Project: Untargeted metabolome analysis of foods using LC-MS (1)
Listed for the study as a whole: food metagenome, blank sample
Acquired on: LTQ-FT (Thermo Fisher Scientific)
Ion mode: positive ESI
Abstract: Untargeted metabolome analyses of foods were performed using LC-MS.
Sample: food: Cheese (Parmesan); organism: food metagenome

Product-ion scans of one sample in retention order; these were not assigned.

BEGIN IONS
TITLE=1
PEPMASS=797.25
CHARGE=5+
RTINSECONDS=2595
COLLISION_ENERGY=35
717.11 13
724.06 30
748.82 98
766.65 100
867.07 17
916.07 23
920.55 57
921.74 14
965.28 47
998.11 54
1021.84 71
1940.05 17
1973.24 23
1974.23 25
1975.33 31
1986.06 19
1991.23 67
1997.13 14
END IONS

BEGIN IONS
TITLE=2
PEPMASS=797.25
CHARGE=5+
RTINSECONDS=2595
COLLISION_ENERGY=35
650.82 11
687.56 14
717.28 14
724.22 31
749.02 91
766.75 100
867.27 14
916.28 27
920.57 42
921.60 14
965.29 50
991.66 9
998.32 47
1022.01 65
1990.93 14
1993.18 11
1995.59 8
1999.91 8
END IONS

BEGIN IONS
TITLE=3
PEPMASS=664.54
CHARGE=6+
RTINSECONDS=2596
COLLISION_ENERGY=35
461.06 26
599.45 56
613.70 100
650.76 18
687.55 26
717.32 18
724.28 47
749.03 90
766.88 80
867.32 19
916.41 50
920.54 35
921.59 17
965.40 42
1945.69 23
1953.60 23
1966.57 27
1996.46 15
END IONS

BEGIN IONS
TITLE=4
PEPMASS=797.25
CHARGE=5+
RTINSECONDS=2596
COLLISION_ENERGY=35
650.77 14
717.41 21
724.08 23
748.97 73
766.84 100
916.37 24
920.53 39
921.52 18
965.00 13
965.61 36
998.40 43
1022.17 61
1946.33 44
1958.26 11
1962.02 19
1966.44 12
1993.91 35
1999.44 14
END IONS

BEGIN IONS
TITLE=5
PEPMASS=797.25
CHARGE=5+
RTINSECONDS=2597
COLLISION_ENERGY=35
460.87 9
687.19 9
717.07 14
723.99 29
748.82 81
766.58 100
867.12 11
916.22 27
920.51 44
965.12 43
991.62 9
998.14 47
1021.85 69
1873.83 36
1978.12 14
1982.39 10
1984.32 17
1995.62 19
END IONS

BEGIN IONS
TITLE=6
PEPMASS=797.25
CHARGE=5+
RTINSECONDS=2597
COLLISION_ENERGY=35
496.50 11
650.72 13
717.13 11
724.17 25
749.01 84
766.75 100
867.09 11
916.24 27
920.51 36
921.46 13
965.33 38
998.36 39
1022.03 59
1934.66 24
1938.87 11
1952.89 11
1986.07 15
1999.08 42
END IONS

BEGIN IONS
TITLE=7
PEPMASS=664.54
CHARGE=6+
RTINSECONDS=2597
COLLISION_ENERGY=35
460.95 28
579.64 20
599.48 47
613.67 75
650.60 20
687.53 24
717.27 20
724.28 41
749.02 100
766.86 54
867.54 16
916.51 29
920.48 33
921.53 16
965.67 27
1893.62 20
1975.83 80
1981.70 21
END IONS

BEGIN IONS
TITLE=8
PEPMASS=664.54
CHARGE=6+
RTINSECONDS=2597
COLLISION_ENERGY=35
460.85 31
583.01 21
599.26 32
613.40 80
650.51 29
687.37 27
717.04 35
724.04 35
748.74 100
766.58 75
916.09 40
920.56 52
965.14 48
1950.72 85
1974.45 31
1982.14 39
1985.98 37
1987.68 30
END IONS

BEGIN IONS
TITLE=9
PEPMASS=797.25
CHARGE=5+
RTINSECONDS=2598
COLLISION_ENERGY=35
717.50 11
724.13 30
749.00 80
766.77 100
867.30 14
916.27 26
920.53 32
921.57 14
965.60 40
998.44 36
1022.05 64
1973.02 16
1976.01 10
1979.56 45
1981.67 10
1984.55 44
1987.99 40
1997.32 13
END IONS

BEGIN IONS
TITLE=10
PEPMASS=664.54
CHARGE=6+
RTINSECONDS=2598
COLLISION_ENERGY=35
461.00 25
599.47 56
613.70 100
650.84 35
676.48 14
687.58 33
724.25 53
749.06 98
766.87 71
867.41 19
916.64 25
920.61 38
921.54 18
965.50 44
998.35 13
1994.68 14
1997.98 13
1999.06 12
END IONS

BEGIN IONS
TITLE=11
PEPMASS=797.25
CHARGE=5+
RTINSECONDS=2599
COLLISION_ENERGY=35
460.85 7
496.46 6
650.77 11
687.60 6
717.23 13
724.27 25
749.05 80
766.79 100
867.20 7
916.29 20
920.53 34
921.54 16
965.39 41
991.60 6
998.34 32
1022.15 58
1974.84 9
1981.38 9
END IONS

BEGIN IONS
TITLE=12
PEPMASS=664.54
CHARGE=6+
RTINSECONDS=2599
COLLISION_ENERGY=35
460.82 30
599.28 40
613.46 100
650.59 37
676.46 24
687.27 33
717.13 26
724.05 59
748.77 98
766.61 84
916.07 36
920.51 66
965.12 61
998.22 19
1964.95 18
1977.41 44
1979.16 60
1992.41 34
END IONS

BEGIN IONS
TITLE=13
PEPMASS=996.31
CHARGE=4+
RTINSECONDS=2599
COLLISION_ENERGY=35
647.22 72
857.74 19
920.56 29
965.48 28
1015.96 17
1022.19 59
1043.06 38
1179.29 20
1211.67 18
1345.74 60
1346.35 100
1346.99 47
1431.00 21
1902.90 20
1920.66 50
1972.44 18
1978.79 19
1991.44 45
END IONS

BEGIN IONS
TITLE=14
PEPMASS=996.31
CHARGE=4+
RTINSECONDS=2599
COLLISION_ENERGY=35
647.20 50
857.57 25
920.55 21
965.31 20
1022.10 54
1043.12 42
1103.41 31
1178.66 17
1179.33 17
1201.56 16
1211.90 19
1346.10 100
1347.10 63
1431.20 20
1532.37 16
1882.28 24
1955.71 25
1964.78 26
END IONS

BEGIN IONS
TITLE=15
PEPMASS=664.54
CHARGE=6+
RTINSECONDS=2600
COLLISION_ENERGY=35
460.85 28
599.28 34
613.40 69
650.55 26
687.29 19
724.00 36
748.82 49
766.54 53
916.06 27
920.54 43
965.12 47
998.15 20
1933.67 18
1950.81 21
1989.46 100
1994.85 19
1996.62 24
1998.75 20
END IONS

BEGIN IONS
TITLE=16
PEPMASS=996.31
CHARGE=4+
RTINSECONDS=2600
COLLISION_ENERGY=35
647.24 54
857.65 18
920.49 25
965.40 19
1021.83 21
1022.58 32
1042.94 33
1043.78 14
1103.45 26
1156.02 23
1178.87 24
1244.17 17
1276.86 14
1345.68 35
1346.30 100
1347.02 50
1431.50 28
1967.13 23
END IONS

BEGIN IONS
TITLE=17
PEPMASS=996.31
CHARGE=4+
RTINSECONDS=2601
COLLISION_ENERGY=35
647.17 53
857.67 19
920.52 19
965.24 31
1022.10 46
1042.94 28
1103.24 23
1178.68 14
1211.91 17
1260.91 20
1345.74 52
1346.55 100
1532.50 16
1931.24 14
1974.81 15
1976.19 34
1985.82 21
1987.91 18
END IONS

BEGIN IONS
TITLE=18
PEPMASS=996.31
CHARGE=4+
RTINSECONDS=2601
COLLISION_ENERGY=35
647.26 67
857.68 19
920.59 23
921.63 16
965.15 16
1022.13 55
1043.13 41
1103.88 16
1179.04 28
1346.13 100
1346.99 77
1431.22 27
1906.00 17
1907.29 15
1942.30 25
1954.59 42
1973.11 40
1984.71 20
END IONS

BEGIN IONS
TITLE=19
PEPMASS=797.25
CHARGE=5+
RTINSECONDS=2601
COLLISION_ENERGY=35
766.74 21
1900.35 29
1940.75 82
1945.04 58
1954.20 65
1960.13 74
1965.44 72
1968.93 22
1971.43 22
1973.97 87
1979.11 100
1984.21 96
1986.12 94
1989.86 60
1993.37 82
1994.89 25
1997.42 25
1999.91 44
END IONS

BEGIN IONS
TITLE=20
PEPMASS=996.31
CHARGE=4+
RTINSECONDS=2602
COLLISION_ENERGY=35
647.18 45
857.72 24
920.62 28
1021.91 38
1043.21 27
1097.73 18
1103.54 27
1178.84 18
1346.04 100
1346.75 34
1347.40 21
1431.22 20
1921.03 29
1928.70 19
1937.21 28
1976.34 24
1992.99 43
1995.27 71
END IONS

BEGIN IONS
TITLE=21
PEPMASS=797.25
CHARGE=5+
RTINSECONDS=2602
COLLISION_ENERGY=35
748.92 24
766.57 26
1872.77 40
1904.99 14
1905.80 15
1925.53 21
1934.36 16
1947.89 100
1966.73 23
1969.44 27
1971.86 73
1972.96 22
1974.66 58
1986.00 31
1991.85 15
1994.36 16
1996.34 18
1998.76 15
END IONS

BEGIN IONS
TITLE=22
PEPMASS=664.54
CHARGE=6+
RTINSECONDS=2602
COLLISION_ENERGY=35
461.02 29
496.68 12
599.49 75
613.76 95
650.73 14
676.46 13
687.40 25
717.36 21
724.27 44
749.13 100
766.88 73
916.49 37
920.55 36
921.54 20
965.24 40
1976.52 14
1977.65 21
1999.86 24
END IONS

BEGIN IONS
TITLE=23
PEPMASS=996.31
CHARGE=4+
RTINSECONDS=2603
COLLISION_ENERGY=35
638.51 16
647.19 57
857.68 19
920.58 27
965.22 23
1022.04 44
1042.94 39
1103.47 16
1155.76 16
1178.72 24
1211.91 13
1276.57 15
1346.05 100
1346.85 36
1431.03 22
1532.43 16
1890.66 16
1980.17 75
END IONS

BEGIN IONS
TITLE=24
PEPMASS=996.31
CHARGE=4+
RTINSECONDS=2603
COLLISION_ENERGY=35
638.68 14
647.24 52
857.69 21
920.41 18
965.21 23
1022.31 29
1042.82 17
1043.61 31
1103.60 25
1179.00 28
1346.12 100
1347.07 71
1431.20 22
1868.76 15
1933.19 44
1990.41 20
1994.68 12
1998.81 24
END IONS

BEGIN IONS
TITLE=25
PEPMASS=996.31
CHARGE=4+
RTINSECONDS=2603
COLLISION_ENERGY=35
647.21 52
857.68 11
920.61 15
965.12 15
1022.07 49
1042.96 23
1103.37 29
1178.73 27
1211.80 14
1346.09 100
1346.86 35
1430.99 19
1486.66 11
1904.29 14
1969.23 11
1991.00 12
1994.01 13
1997.88 12
END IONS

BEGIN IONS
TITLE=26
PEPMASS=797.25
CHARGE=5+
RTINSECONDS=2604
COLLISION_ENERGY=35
1836.20 47
1857.80 23
1886.03 22
1901.09 63
1921.31 46
1940.18 54
1950.56 62
1974.66 96
1975.83 72
1979.67 33
1986.19 37
1988.19 41
1991.07 33
1992.56 29
1994.21 100
1995.17 22
1995.99 38
1998.48 95
END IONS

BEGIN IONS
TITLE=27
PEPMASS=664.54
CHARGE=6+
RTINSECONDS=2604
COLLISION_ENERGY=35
461.09 38
599.54 65
613.69 99
650.80 21
687.58 38
717.29 26
724.35 31
749.14 100
766.96 74
916.24 22
920.57 34
921.58 29
965.47 49
1924.35 22
1929.13 52
1961.92 18
1989.67 18
1993.57 32
END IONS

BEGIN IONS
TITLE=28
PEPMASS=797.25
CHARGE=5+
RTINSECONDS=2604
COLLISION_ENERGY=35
461.18 11
687.54 15
717.31 7
724.30 39
749.15 94
766.86 100
867.20 8
916.16 13
916.79 13
920.49 33
921.48 13
965.32 35
998.36 31
999.00 15
1021.73 20
1022.37 41
1922.91 21
1952.90 21
END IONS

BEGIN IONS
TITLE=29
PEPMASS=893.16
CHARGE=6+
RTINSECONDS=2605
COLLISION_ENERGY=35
1890.71 16
1903.94 17
1916.48 100
1930.87 16
1946.22 22
1951.13 23
1951.86 33
1954.65 36
1960.14 26
1961.42 66
1962.72 24
1967.09 47
1969.90 21
1984.13 27
1988.18 26
1990.48 92
1994.07 19
1999.74 61
END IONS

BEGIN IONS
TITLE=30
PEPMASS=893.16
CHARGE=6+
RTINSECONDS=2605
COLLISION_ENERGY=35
736.75 51
803.90 23
804.95 48
843.80 23
846.74 69
850.53 100
916.50 18
936.74 33
981.95 69
1015.77 18
1206.91 35
1942.07 18
1946.38 18
1958.18 19
1963.61 44
1970.55 21
1992.32 19
1997.61 78
END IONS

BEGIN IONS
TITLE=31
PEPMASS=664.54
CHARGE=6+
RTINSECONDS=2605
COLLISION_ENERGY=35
461.07 24
579.62 13
599.44 42
613.74 100
650.79 25
687.61 24
717.33 25
724.19 34
749.05 78
766.66 45
767.32 34
867.44 17
916.37 31
920.53 32
921.54 18
965.35 40
1920.75 23
1936.25 26
END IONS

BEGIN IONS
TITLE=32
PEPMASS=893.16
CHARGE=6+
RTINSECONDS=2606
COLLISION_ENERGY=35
804.49 8
1866.98 26
1870.62 30
1912.64 10
1917.29 10
1923.02 10
1930.91 9
1934.69 15
1935.87 8
1945.01 14
1947.41 100
1952.94 8
1966.74 11
1968.42 8
1974.03 14
1984.84 15
1989.47 17
1993.77 20
END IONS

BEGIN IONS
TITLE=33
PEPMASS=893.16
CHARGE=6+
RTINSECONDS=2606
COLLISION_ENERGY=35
736.69 33
805.07 65
840.95 11
843.94 39
846.75 87
850.19 19
850.79 56
936.29 20
982.05 100
1012.14 11
1015.79 20
1206.84 39
1207.76 12
1274.96 10
1940.65 21
1962.68 11
1994.15 25
1998.30 10
END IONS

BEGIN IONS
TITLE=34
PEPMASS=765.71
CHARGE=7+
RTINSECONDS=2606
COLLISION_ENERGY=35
736.79 12
850.68 21
891.60 17
896.21 22
1888.92 8
1908.02 11
1940.90 59
1944.26 14
1956.33 10
1964.64 8
1969.43 10
1985.32 7
1986.17 8
1987.18 100
1990.15 31
1990.93 99
1991.55 18
1995.11 7
END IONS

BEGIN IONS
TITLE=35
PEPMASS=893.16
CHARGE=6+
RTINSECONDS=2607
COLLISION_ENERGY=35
805.00 22
843.78 26
846.66 36
850.39 27
981.89 29
1107.44 15
1844.25 23
1899.28 23
1927.27 100
1961.34 18
1975.37 30
1977.53 82
1984.79 16
1986.40 30
1989.48 44
1993.97 27
1997.44 23
1998.24 16
END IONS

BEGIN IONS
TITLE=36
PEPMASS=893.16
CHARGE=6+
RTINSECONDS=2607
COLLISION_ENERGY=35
736.76 25
804.67 40
805.36 14
843.77 21
846.59 52
850.51 38
916.21 14
981.87 50
1015.74 23
1206.88 23
1809.92 15
1915.37 20
1936.45 21
1937.38 26
1972.91 100
1987.03 62
1990.51 21
1991.35 17
END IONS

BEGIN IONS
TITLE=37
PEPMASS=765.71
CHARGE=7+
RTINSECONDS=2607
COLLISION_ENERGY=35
736.86 20
846.72 23
850.44 39
851.11 18
888.05 23
891.89 32
896.07 66
1953.79 78
1955.70 26
1957.34 57
1963.27 66
1983.74 21
1986.43 100
1989.99 22
1991.28 59
1992.50 88
1997.16 20
1999.29 55
END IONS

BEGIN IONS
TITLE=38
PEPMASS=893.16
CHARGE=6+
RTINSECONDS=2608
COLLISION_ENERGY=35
736.72 45
803.91 14
805.06 69
843.93 44
846.76 98
850.55 83
870.39 13
916.51 16
936.35 24
982.01 100
1015.81 31
1206.60 19
1207.21 26
1274.98 18
1916.52 30
1976.79 21
1983.67 25
1994.26 19
END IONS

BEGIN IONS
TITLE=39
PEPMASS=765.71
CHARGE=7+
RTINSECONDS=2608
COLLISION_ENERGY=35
1758.51 14
1873.30 11
1897.44 27
1918.47 22
1930.78 11
1941.58 100
1950.49 14
1954.81 16
1960.90 19
1969.36 45
1977.50 15
1978.21 25
1984.04 11
1985.64 44
1991.75 73
1996.36 12
1998.81 32
1999.56 8
END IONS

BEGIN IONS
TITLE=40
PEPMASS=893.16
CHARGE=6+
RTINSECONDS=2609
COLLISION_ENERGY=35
736.63 29
805.03 35
843.95 46
846.71 72
850.52 71
876.91 18
982.01 72
1206.95 28
1863.06 20
1897.94 23
1923.82 100
1931.78 33
1936.06 22
1938.39 45
1951.95 19
1969.24 62
1977.32 58
1995.18 19
END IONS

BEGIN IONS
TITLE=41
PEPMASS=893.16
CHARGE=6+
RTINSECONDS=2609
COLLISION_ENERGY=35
736.66 52
805.03 61
843.72 46
846.76 94
850.47 100
880.19 16
916.45 18
936.39 24
967.06 25
981.64 42
982.26 70
1016.02 28
1206.82 37
1207.72 19
1275.08 20
1895.72 24
1949.45 20
1983.18 17
END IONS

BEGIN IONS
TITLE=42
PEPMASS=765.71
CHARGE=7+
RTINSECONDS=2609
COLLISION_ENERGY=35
891.72 14
896.13 21
1892.67 16
1910.38 12
1922.84 16
1940.19 18
1946.59 18
1956.21 22
1967.82 10
1980.03 42
1980.76 100
1981.66 16
1982.96 25
1984.00 12
1987.91 69
1992.25 22
1999.15 11
1999.77 10
END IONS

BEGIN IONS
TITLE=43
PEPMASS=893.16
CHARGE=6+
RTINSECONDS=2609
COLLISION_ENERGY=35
736.82 56
804.09 18
805.13 83
844.17 52
846.80 100
850.48 99
879.38 12
916.14 16
936.19 14
967.19 18
981.64 44
982.27 71
1012.33 12
1015.83 27
1206.92 41
1275.13 22
1896.10 24
1970.01 15
END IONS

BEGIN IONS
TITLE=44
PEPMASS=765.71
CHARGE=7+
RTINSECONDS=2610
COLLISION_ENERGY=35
736.51 18
896.15 30
1747.33 25
1853.73 33
1916.55 23
1932.98 15
1935.89 18
1943.45 17
1953.52 17
1954.23 19
1956.39 81
1957.43 100
1969.08 45
1973.43 23
1975.48 46
1976.64 19
1982.31 59
1987.28 30
END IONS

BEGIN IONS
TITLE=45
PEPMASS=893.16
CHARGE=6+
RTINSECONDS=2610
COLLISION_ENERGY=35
1853.97 45
1923.57 47
1930.43 21
1936.53 88
1940.92 13
1953.23 30
1959.95 27
1966.82 100
1970.02 16
1972.12 60
1974.03 19
1978.85 51
1985.94 40
1986.85 22
1994.37 14
1995.48 20
1996.41 13
1998.47 16
END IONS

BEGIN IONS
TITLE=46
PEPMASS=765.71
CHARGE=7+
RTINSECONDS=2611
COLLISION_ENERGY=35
846.58 8
1776.07 6
1917.52 14
1926.63 8
1934.08 6
1942.33 36
1946.92 7
1955.17 21
1957.23 9
1961.10 23
1970.90 10
1977.62 31
1979.94 20
1986.69 21
1990.01 19
1994.32 100
1997.00 7
1998.52 11
END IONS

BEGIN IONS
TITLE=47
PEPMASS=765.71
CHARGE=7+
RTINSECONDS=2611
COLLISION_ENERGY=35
846.83 31
850.47 59
891.61 46
896.24 38
1804.52 62
1837.51 44
1909.47 35
1933.03 63
1943.02 27
1963.11 51
1964.26 30
1972.25 100
1975.30 50
1979.73 42
1983.13 82
1985.34 42
1992.76 48
1997.96 44
END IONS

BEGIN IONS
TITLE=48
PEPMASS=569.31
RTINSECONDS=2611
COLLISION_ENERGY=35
226.10 9
227.11 9
244.16 11
326.06 5
454.26 100
503.52 2
552.37 3
END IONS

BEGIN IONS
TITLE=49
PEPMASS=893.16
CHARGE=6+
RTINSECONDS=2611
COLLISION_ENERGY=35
736.78 47
804.80 29
805.41 37
843.42 16
844.08 25
846.88 100
850.56 78
879.76 17
963.45 16
967.03 16
981.99 68
1015.67 25
1206.92 31
1207.94 19
1275.00 16
1933.10 24
1936.37 63
1938.40 54
END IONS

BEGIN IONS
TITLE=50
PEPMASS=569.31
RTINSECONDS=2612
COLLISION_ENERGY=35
226.12 8
227.16 7
244.05 10
326.17 5
395.17 3
454.23 100
503.36 3
552.29 3
END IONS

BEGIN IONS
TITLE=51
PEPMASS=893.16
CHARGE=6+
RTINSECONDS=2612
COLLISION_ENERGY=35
736.72 68
803.92 24
805.05 81
844.01 51
846.84 100
850.15 40
850.77 85
963.56 18
967.11 26
981.94 88
1015.63 26
1207.49 20
1274.82 18
1944.04 39
1957.09 21
1965.22 28
1986.81 80
1994.30 18
END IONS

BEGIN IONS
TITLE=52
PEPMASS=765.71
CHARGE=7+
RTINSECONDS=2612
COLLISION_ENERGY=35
1906.63 15
1940.32 22
1952.88 27
1953.75 25
1954.70 25
1960.18 35
1964.99 40
1969.45 38
1971.75 17
1973.03 16
1983.26 51
1984.39 100
1989.46 21
1990.28 38
1992.61 47
1993.75 20
1994.52 17
1995.45 17
END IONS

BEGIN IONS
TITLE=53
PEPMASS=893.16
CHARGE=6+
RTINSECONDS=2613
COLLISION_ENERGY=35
1896.20 9
1917.50 15
1948.57 17
1956.64 23
1964.48 27
1965.52 54
1969.47 16
1973.97 24
1977.28 24
1978.24 100
1983.18 28
1983.83 9
1986.11 16
1988.29 25
1993.65 76
1997.30 11
1999.08 16
1999.83 11
END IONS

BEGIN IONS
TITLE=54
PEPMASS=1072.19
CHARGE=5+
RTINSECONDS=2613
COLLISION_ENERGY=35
1275.11 24
1887.60 21
1934.58 63
1942.68 29
1956.05 100
1959.00 66
1965.53 25
1969.38 41
1970.44 23
1974.25 47
1977.35 20
1980.31 28
1985.55 39
1987.55 32
1988.39 24
1992.17 31
1995.42 21
1997.56 30
END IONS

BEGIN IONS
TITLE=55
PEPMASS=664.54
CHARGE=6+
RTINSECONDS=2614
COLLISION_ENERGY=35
461.03 31
579.42 16
599.32 58
613.58 100
650.63 20
687.47 22
717.29 19
724.17 40
749.00 74
766.75 64
867.27 18
916.22 37
920.55 37
921.55 17
965.32 50
1981.05 32
1989.69 31
1993.93 42
END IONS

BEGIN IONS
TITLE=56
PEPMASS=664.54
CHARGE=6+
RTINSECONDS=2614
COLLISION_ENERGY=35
460.93 39
599.28 32
613.52 100
650.60 21
676.49 14
687.30 19
717.13 16
724.09 47
748.89 80
766.68 72
867.36 20
916.23 32
920.52 45
965.16 52
1956.48 13
1983.50 34
1984.96 31
1989.13 16
END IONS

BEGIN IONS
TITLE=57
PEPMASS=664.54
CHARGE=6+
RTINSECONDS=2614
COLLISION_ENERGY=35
460.99 35
579.53 18
599.45 57
613.66 100
650.80 23
676.37 16
687.47 27
717.34 24
724.22 53
749.04 96
766.78 76
867.31 25
916.35 31
920.57 38
921.57 19
965.60 54
1867.51 16
1968.86 11
END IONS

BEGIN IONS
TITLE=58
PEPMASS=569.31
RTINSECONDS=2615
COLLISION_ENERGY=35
226.14 9
227.08 8
244.04 10
326.10 4
454.23 100
503.39 4
552.21 3
END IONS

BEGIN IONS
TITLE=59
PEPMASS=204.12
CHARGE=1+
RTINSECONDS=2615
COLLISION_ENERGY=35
158.08 46
185.91 100
END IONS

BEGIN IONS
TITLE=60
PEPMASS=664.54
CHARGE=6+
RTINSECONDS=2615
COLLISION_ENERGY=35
461.04 43
579.69 15
599.37 41
613.60 97
650.68 31
676.51 17
687.44 27
717.16 20
724.17 45
748.95 92
766.82 100
867.33 16
916.06 31
920.55 45
965.30 54
1022.16 15
1971.05 26
1984.79 28
END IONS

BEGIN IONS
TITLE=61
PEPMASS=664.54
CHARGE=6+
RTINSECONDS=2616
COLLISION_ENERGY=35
461.04 46
599.35 62
613.63 86
650.73 21
676.45 13
687.46 25
717.29 13
724.24 49
749.05 100
766.92 65
867.08 13
916.31 38
920.57 39
965.45 60
1954.71 14
1957.02 13
1982.83 19
1997.05 31
END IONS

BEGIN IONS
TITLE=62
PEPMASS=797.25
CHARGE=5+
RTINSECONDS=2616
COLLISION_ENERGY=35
496.39 12
717.04 12
724.19 23
748.98 72
766.69 100
867.18 12
916.06 20
920.47 44
921.59 19
965.39 36
998.27 47
1021.92 58
1936.60 13
1965.16 18
1976.29 25
1981.98 16
1988.47 13
1993.24 62
END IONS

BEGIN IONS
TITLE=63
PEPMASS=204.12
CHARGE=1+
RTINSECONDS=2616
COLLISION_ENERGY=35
158.02 44
185.91 100
END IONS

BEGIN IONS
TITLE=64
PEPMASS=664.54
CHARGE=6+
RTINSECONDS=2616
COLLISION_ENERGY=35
461.06 40
579.46 19
599.37 41
613.58 100
650.75 28
687.39 25
717.20 22
724.18 39
748.89 79
766.70 76
916.25 42
920.60 46
965.24 47
1968.30 15
1979.01 23
1984.24 39
1992.26 17
1999.38 21
END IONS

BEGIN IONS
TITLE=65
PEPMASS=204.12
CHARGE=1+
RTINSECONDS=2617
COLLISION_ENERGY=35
158.00 43
185.93 100
END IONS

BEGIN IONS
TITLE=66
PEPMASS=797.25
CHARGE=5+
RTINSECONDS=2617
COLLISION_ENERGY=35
748.98 36
766.58 32
965.33 27
998.17 26
1021.99 34
1887.32 21
1903.66 24
1910.67 30
1919.27 31
1958.38 56
1963.14 25
1966.07 36
1970.38 24
1978.62 34
1981.23 100
1984.19 26
1992.96 75
1999.89 21
END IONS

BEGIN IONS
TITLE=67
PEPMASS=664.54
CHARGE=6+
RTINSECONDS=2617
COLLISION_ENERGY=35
461.01 64
579.53 16
599.33 39
613.64 100
650.65 30
676.38 19
687.47 29
717.08 15
724.21 57
748.88 87
766.77 65
916.31 43
920.52 41
921.63 16
965.14 44
1021.82 15
1954.52 18
1986.32 15
END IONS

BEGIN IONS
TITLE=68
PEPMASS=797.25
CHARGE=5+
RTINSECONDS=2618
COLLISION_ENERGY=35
1859.26 5
1913.81 33
1915.28 8
1917.72 10
1921.12 17
1936.95 5
1944.29 5
1967.40 16
1968.93 100
1972.28 20
1975.20 15
1982.65 26
1985.35 63
1987.08 12
1989.59 25
1990.44 12
1992.45 23
1996.14 9
END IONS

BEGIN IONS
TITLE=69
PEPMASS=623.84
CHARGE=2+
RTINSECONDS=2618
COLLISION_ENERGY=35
322.18 34
435.37 23
523.78 24
532.32 54
533.04 27
541.39 100
567.32 16
606.26 15
662.53 17
791.63 12
794.46 37
795.36 11
905.57 26
907.31 25
908.41 15
925.48 16
1018.72 18
1063.64 31
END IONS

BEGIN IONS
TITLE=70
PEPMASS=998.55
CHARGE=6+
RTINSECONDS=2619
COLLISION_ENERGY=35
908.48 22
1054.32 25
1067.93 25
1347.44 32
1877.54 63
1909.97 24
1918.94 23
1951.29 44
1957.73 22
1964.15 22
1966.69 58
1969.02 97
1971.83 24
1986.76 48
1988.14 31
1989.54 38
1991.20 22
1999.58 100
END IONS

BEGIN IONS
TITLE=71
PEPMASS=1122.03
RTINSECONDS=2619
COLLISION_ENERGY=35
673.39 100
1058.30 78
1094.97 81
END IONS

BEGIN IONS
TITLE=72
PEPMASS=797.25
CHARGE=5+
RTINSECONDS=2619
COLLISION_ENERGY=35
748.81 7
766.79 14
881.39 8
1886.40 16
1904.40 16
1917.82 10
1924.07 40
1945.30 23
1947.13 11
1961.62 8
1972.37 9
1977.73 7
1985.24 25
1988.17 7
1990.25 13
1991.98 16
1995.95 10
1997.29 100
END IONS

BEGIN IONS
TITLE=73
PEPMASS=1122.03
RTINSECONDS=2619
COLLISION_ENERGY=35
1028.80 59
1063.13 100
1105.40 54
1109.72 54
END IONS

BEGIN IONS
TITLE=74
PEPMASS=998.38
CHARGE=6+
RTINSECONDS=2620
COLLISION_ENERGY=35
1059.28 19
1347.52 26
1861.54 21
1875.54 100
1892.25 25
1894.78 34
1919.02 21
1930.83 25
1931.96 43
1947.54 20
1969.61 25
1979.17 24
1980.77 83
1982.12 18
1983.54 24
1984.55 73
1991.89 55
1994.16 25
END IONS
